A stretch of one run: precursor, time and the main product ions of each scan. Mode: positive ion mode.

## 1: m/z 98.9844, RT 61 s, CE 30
m/z 98.9844[100]|99.0440[1].

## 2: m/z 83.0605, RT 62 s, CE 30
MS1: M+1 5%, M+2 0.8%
m/z 56.0499[2]|83.0605[100].

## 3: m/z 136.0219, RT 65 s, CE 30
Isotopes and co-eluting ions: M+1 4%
m/z 109.0107[2]|136.0219[100].

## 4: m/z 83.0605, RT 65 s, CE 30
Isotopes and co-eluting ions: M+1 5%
m/z 56.0498[2]|83.0605[100].

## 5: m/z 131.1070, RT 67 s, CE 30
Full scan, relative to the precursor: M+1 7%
m/z 73.0649[100].

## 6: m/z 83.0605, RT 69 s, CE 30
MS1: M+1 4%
m/z 56.0498[2]|83.0605[100].

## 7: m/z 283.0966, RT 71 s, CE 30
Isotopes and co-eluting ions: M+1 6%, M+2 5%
m/z 89.0599[83]|133.0861[100]|147.8557[47]|280.0789[58].

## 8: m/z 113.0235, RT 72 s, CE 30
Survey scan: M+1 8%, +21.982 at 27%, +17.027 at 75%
m/z 57.0338[5]|61.9052[4]|67.0181[8]|70.0652[6]|96.0808[7]|113.0236[100].

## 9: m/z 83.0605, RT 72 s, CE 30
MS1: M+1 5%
m/z 56.0499[2]|83.0605[100].

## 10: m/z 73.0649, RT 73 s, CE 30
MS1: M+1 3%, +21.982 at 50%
m/z 73.0285[100]|73.0647[15].

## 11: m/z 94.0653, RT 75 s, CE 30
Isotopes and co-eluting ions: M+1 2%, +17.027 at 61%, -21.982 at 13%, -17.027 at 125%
m/z 67.0545[1]|94.0653[100].

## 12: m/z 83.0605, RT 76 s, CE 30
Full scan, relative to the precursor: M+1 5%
m/z 56.0499[2]|83.0605[100].

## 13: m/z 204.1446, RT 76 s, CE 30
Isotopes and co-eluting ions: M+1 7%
m/z 51.0340[1]|51.0371[1]|116.1088[1]|144.1042[13]|204.1447[100].

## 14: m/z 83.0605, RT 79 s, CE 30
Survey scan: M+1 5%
m/z 56.0499[2]|83.0605[100].

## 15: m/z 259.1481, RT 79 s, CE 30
m/z 87.9470[59]|96.0151[63]|199.8706[100]|199.8883[66].

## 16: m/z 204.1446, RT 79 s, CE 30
m/z 90.9249[1]|144.1039[10]|204.1446[100].

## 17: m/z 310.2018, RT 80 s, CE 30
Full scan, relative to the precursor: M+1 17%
m/z 50.4093[71]|91.3244[69]|121.2691[67]|128.4775[74]|147.3985[68]|202.1170[100].

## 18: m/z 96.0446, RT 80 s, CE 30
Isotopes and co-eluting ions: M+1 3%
m/z 68.0497[3]|96.0445[100].

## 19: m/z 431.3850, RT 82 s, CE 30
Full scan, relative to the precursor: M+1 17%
m/z 76.9580[63]|95.0858[100]|101.0292[59]|131.0612[60]|158.8365[74]|346.8091[67].

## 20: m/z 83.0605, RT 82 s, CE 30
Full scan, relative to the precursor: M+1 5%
m/z 56.0499[2]|83.0605[100].

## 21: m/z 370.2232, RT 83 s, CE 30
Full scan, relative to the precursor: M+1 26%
m/z 71.9183[49]|189.0530[58]|211.1828[62]|290.1046[100].

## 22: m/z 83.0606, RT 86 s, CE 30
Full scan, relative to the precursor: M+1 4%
m/z 56.0499[2]|83.0605[100].

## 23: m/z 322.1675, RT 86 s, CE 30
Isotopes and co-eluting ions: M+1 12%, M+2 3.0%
m/z 67.7186[86]|71.5923[99]|80.1342[99]|200.3431[91]|293.8030[100].

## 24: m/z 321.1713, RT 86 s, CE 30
m/z 97.0664[74]|97.1014[100]|97.9962[75]|205.0538[73].

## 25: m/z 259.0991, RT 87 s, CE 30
m/z 101.0407[100]|139.0564[48]|161.0617[7]|198.9666[7]|199.0781[18]|259.0995[11].

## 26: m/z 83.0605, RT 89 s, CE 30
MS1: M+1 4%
m/z 56.0500[2]|83.0606[100].

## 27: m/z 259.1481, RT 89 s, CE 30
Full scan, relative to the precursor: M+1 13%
m/z 50.5191[96]|57.1432[87]|58.9580[91]|89.2763[98]|94.3775[99]|104.1064[100]|239.0755[99].

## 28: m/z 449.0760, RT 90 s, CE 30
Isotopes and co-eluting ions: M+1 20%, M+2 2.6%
m/z 163.0393[100]|242.9963[23].

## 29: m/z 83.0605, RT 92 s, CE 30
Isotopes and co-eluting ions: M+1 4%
m/z 56.0499[2]|83.0605[100].

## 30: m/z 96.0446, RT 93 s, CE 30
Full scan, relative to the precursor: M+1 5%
m/z 68.0497[3]|96.0446[100].

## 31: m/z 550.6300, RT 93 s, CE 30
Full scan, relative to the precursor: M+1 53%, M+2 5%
m/z 198.8230[1]|298.3478[3]|550.6298[100].

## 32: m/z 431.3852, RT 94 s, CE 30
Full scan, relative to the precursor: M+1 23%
m/z 81.0699[100]|95.0854[86]|107.0858[60]|109.1015[69]|204.1575[54]|276.7597[50].

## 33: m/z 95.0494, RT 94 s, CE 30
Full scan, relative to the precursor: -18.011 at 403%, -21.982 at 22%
m/z 67.0543[34]|95.0491[100].

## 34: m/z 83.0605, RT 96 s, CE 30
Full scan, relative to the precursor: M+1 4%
m/z 56.0499[2]|83.0605[100].

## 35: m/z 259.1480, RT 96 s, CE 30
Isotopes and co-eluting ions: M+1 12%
m/z 59.3626[90]|93.6918[89]|116.0400[100].

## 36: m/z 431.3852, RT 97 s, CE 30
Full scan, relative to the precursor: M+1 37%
m/z 81.0702[99]|83.0858[60]|95.0859[100]|198.0462[60]|228.1974[59]|369.0419[61]|392.7468[59].

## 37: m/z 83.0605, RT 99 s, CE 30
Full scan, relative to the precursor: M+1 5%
m/z 56.0499[2]|83.0605[100].

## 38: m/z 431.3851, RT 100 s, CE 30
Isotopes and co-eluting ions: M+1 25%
m/z 67.9628[26]|81.0703[75]|83.0852[32]|95.0857[39]|197.1607[26]|197.1790[100]|304.1936[26].

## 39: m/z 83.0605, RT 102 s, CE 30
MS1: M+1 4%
m/z 56.0499[2]|83.0605[100].

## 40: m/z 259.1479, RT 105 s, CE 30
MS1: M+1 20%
m/z 115.0507[98]|176.2000[84]|200.8645[100]|251.9116[96].

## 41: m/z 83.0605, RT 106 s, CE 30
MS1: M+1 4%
m/z 56.0499[2]|83.0605[100].

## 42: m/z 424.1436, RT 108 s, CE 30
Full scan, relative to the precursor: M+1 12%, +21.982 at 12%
m/z 54.3583[22]|61.7984[21]|73.1330[23]|73.7448[21]|112.9482[25]|122.9116[24]|179.4724[23]|190.5587[24]|197.5036[30]|197.5905[43]|197.6093[100].

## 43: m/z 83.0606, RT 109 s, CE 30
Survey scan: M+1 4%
m/z 56.0499[2]|83.0606[100].

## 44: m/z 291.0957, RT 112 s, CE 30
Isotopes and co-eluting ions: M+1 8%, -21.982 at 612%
m/z 291.0957[100].

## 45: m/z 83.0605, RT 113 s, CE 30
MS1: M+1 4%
m/z 56.0498[2]|83.0605[100].

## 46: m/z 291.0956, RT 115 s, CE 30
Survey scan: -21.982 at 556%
m/z 55.9137[2]|291.0959[100].

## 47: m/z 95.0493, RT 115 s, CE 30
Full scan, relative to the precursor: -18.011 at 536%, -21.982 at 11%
m/z 67.0546[24]|95.0495[100].

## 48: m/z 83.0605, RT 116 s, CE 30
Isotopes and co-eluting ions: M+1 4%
m/z 56.0498[2]|83.0605[100].

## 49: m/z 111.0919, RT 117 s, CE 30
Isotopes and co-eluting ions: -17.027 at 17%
m/z 70.0652[29]|111.0919[100].

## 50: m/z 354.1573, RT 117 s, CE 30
m/z 54.8122[83]|55.7317[76]|56.6099[69]|63.1059[100]|78.5573[84]|79.8866[79]|85.7161[86]|161.7665[89]|175.3089[87]|194.0236[90].

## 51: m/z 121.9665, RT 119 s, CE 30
m/z 79.0544[100]|81.0701[51]|107.0729[52].

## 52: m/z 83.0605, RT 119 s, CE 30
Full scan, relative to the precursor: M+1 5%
m/z 56.0499[3]|83.0605[100].

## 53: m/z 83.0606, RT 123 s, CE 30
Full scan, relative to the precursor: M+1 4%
m/z 56.0499[2]|83.0605[100].

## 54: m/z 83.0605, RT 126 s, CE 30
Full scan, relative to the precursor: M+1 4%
m/z 56.0499[2]|83.0605[100].

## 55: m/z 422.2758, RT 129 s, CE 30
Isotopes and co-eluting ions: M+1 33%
m/z 125.2947[41]|156.0122[40]|179.1424[100]|304.6530[47].

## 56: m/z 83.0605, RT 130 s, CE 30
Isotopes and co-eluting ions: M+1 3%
m/z 56.0499[2]|83.0605[100].

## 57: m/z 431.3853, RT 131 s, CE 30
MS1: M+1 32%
m/z 67.0545[46]|70.0655[62]|81.0702[100]|95.0857[99]|97.1009[48]|117.8901[45]|133.0395[40]|172.1832[40]|173.1325[73]|199.9468[61].

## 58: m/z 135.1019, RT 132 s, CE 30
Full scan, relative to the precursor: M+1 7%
m/z 125.1940[100].

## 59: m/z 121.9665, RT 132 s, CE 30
m/z 79.0543[100]|81.0701[63]|107.0732[46].

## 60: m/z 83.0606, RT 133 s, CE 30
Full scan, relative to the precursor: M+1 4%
m/z 56.0498[2]|83.0605[100].

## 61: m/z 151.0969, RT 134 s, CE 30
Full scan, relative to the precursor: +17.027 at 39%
m/z 89.0599[100].

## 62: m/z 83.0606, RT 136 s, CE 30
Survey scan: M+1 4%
m/z 56.0498[2]|83.0605[100].

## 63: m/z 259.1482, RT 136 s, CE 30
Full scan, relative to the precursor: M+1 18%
m/z 52.4205[77]|55.6811[90]|102.7674[97]|113.0265[92]|135.3637[100]|163.4562[92].

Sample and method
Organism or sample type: Homo sapiens
Instrument: Thermo Q Exactive Plus Orbitrap
Time: time point 4
Method: HILIC, positive mode
Material: jejunum lumen supernatant
Sample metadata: factor: Time point 4
Project: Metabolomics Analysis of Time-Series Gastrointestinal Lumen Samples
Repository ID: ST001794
